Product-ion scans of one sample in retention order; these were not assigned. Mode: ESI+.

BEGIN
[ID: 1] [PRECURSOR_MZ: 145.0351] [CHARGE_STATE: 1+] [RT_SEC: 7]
56.965:33 / 84.960:999 / 97.008:46 /
102.970:219 / 120.981:83 / 121.966:149 /
122.019:634
END

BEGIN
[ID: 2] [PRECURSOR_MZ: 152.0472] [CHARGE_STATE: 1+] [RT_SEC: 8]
58.066:174 / 59.073:324 / 70.942:85 /
84.960:73 / 86.993:11 / 88.952:42 /
92.900:14 / 92.950:15 / 97.007:18 /
100.024:103 / 102.948:18 / 102.970:11 /
105.003:46 / 106.962:12 / 107.049:13 /
107.960:18 / 111.968:260 / 113.964:21 /
118.035:12 / 128.019:154 / 129.021:39 /
129.979:109 / 130.017:22 / 141.959:12 /
146.030:16 / 147.030:11 / 152.047:999
END

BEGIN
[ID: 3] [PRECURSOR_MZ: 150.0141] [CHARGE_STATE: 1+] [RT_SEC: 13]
68.982:72 / 82.014:119 / 86.993:132 /
99.003:40 / 100.024:531 / 105.003:246 /
110.009:121 / 118.035:176 / 122.019:116 /
123.014:52 / 128.019:999 / 146.030:156 /
150.014:96
END

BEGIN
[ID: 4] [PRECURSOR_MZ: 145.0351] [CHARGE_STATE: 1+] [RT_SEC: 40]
56.965:39 / 72.081:136 / 84.960:999 /
97.008:64 / 100.112:40 / 102.970:197 /
112.112:40 / 120.981:78 / 121.966:86 /
122.019:779
END

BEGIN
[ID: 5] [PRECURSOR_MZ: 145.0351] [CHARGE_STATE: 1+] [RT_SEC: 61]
56.965:39 / 72.081:59 / 84.960:999 /
97.008:62 / 102.970:202 / 120.981:80 /
121.966:118 / 122.019:806
END

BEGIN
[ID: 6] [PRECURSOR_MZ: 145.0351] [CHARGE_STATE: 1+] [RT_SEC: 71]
56.965:36 / 72.081:43 / 84.960:999 /
97.008:56 / 102.970:209 / 120.981:85 /
121.966:105 / 122.019:773
END

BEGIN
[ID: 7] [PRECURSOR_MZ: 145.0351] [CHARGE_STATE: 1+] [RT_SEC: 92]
56.965:41 / 84.960:999 / 97.008:62 /
102.970:206 / 120.981:87 / 121.966:112 /
122.019:857
END

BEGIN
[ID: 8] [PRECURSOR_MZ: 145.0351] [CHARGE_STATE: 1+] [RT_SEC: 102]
56.965:37 / 84.960:999 / 97.008:68 /
102.970:209 / 120.981:95 / 121.966:133 /
122.019:864
END

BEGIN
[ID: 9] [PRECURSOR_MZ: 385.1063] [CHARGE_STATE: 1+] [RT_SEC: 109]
62.832:41 / 72.852:36 / 86.132:41 /
99.185:49 / 136.075:166 / 148.370:46 /
164.071:999 / 182.081:810
END

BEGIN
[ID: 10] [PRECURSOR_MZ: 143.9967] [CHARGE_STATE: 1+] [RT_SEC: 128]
56.965:55 / 70.013:48 / 79.018:314 /
84.960:999 / 88.023:164 / 97.008:40 /
102.970:214 / 120.024:88 / 120.981:86 /
121.966:68 / 122.019:244
END

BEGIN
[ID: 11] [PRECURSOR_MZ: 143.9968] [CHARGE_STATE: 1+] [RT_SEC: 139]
56.965:79 / 70.013:99 / 79.018:599 /
84.960:999 / 88.023:324 / 97.008:40 /
102.970:203 / 120.024:99 / 120.981:81 /
121.966:89 / 122.019:318
END

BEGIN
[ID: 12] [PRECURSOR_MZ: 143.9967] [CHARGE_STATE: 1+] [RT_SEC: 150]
56.965:97 / 70.013:121 / 79.018:821 /
84.960:999 / 88.023:428 / 97.008:48 /
102.970:213 / 120.024:111 / 120.981:87 /
121.966:108 / 122.019:371
END

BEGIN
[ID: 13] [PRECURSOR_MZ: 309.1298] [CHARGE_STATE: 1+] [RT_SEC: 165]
68.949:32 / 137.021:30 / 177.895:32 /
182.117:32 / 225.014:31 / 227.999:32 /
234.086:310 / 257.803:34 / 269.021:32 /
274.090:38 / 286.930:43 / 309.131:999
END

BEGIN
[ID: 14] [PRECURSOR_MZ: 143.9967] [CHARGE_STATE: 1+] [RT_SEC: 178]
56.965:84 / 70.013:157 / 79.018:999 /
84.960:524 / 88.023:493 / 97.008:32 /
102.970:111 / 120.024:66 / 120.981:45 /
121.966:95 / 122.019:233
END

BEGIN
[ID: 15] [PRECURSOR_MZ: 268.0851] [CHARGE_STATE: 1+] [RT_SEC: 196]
105.034:33 / 171.032:36 / 189.043:49 /
227.059:464 / 245.069:999 / 263.080:455
END

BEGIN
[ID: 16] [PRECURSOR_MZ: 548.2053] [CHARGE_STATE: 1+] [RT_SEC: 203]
140.068:99 / 164.070:51 / 343.165:999 /
344.168:113 / 466.234:254
END

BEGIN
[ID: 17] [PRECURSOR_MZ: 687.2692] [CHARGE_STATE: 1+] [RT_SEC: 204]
52.037:31 / 53.046:32 / 74.995:41 /
140.069:41 / 180.102:160 / 190.040:40 /
208.932:47 / 297.121:545 / 316.010:45 /
464.217:999 / 465.220:160 / 589.301:340 /
590.305:64 / 611.238:53
END

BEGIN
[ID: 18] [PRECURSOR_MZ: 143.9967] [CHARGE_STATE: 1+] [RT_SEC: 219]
56.965:85 / 70.013:165 / 79.018:999 /
84.960:182 / 88.023:457 / 102.970:39 /
121.966:69 / 122.019:106
END

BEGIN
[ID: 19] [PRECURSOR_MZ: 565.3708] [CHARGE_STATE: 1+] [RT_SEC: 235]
88.028:18 / 122.072:115 / 123.080:30 /
124.087:48 / 379.246:43 / 427.482:21 /
459.355:24 / 497.221:22 / 565.374:999
END

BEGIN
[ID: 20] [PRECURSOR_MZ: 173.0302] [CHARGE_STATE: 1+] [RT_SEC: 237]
87.044:137 / 99.003:95 / 122.019:669 /
130.039:56 / 130.967:68 / 131.930:35 /
132.004:219 / 148.977:111 / 149.940:62 /
150.014:999
END

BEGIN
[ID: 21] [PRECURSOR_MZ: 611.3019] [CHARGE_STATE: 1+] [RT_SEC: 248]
124.043:73 / 124.076:134 / 180.102:999 /
181.105:422 / 182.107:30 / 303.170:304 /
304.173:279 / 337.253:99 / 460.288:104
END

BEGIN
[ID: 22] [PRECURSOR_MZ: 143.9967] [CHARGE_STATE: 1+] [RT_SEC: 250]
56.965:87 / 70.013:173 / 79.018:999 /
84.960:143 / 88.023:472 / 121.966:86 /
122.019:97
END

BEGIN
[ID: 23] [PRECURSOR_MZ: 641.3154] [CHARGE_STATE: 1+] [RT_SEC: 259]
124.076:207 / 148.076:73 / 162.091:123 /
166.086:100 / 180.102:999 / 181.105:36 /
206.082:116 / 208.098:188 / 262.107:113 /
273.159:31 / 280.118:127 / 293.149:81 /
301.154:421 / 302.159:91 / 303.170:361 /
308.113:220 / 398.207:230
END

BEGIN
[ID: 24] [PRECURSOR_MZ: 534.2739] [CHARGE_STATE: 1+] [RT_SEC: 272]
140.068:46 / 344.222:67 / 362.233:270 /
363.237:36 / 393.209:31 / 411.221:128 /
429.232:210 / 447.242:720 / 448.246:96 /
465.252:999 / 466.254:113 / 483.261:35 /
488.268:34
END

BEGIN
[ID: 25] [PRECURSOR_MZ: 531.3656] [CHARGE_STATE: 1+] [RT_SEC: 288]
109.101:41 / 121.101:36 / 182.236:35 /
445.229:271 / 447.310:45 / 463.238:958 /
481.248:60 / 513.356:38 / 531.370:999
END

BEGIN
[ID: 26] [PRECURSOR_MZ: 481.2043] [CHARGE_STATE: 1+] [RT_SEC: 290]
75.027:107 / 92.053:38 / 317.178:413 /
318.182:32 / 335.189:999 / 336.193:95 /
353.200:227
END

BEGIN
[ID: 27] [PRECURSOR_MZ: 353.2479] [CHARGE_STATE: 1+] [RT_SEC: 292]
81.070:176 / 85.065:178 / 93.070:98 /
95.086:149 / 107.086:145 / 109.101:103 /
123.080:115 / 125.096:172 / 131.085:114 /
135.117:106 / 137.096:56 / 143.085:85 /
145.101:166 / 155.086:60 / 157.101:286 /
159.117:187 / 169.101:117 / 171.117:143 /
175.111:56 / 183.117:60 / 185.132:117 /
197.132:59 / 209.133:106 / 211.148:308 /
225.164:108 / 227.144:56 / 229.159:116 /
243.173:97 / 253.159:106 / 277.195:165 /
279.175:56 / 293.191:100 / 295.205:136 /
317.226:148 / 335.237:999 / 336.241:179
END

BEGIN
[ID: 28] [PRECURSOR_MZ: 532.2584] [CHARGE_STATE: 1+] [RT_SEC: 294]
84.960:32 / 109.101:35 / 381.314:278 /
399.324:134 / 445.227:253 / 446.230:74 /
452.374:80 / 463.237:999 / 464.241:128 /
481.248:374 / 482.252:103 / 509.241:259
END

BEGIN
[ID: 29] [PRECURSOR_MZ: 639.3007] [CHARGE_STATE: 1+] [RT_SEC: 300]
64.015:71 / 123.982:72 / 140.068:95 /
146.034:64 / 170.050:76 / 181.015:71 /
185.141:74 / 209.127:74 / 257.129:75 /
273.161:83 / 301.154:999 / 302.158:301 /
328.141:120 / 413.171:125 / 429.165:534 /
431.182:153 / 502.136:71 / 516.238:88
END

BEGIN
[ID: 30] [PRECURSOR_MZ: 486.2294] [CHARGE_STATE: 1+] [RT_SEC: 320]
69.034:31 / 81.070:40 / 95.086:34 /
109.101:40 / 121.101:41 / 140.068:131 /
187.149:35 / 269.194:34 / 409.184:127 /
427.192:144 / 445.204:999 / 446.206:123 /
463.216:271
END

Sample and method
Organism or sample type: Mus musculus
Mass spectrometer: Q Exactive
Preparation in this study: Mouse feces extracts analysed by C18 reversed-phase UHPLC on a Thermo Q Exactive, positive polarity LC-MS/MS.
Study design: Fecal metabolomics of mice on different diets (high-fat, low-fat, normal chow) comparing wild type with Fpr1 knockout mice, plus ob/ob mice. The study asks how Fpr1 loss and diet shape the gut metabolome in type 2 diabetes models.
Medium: high-fat diet
Genotype: Fpr1 knockout
Material: feces
Dataset: SEED - Fpr1
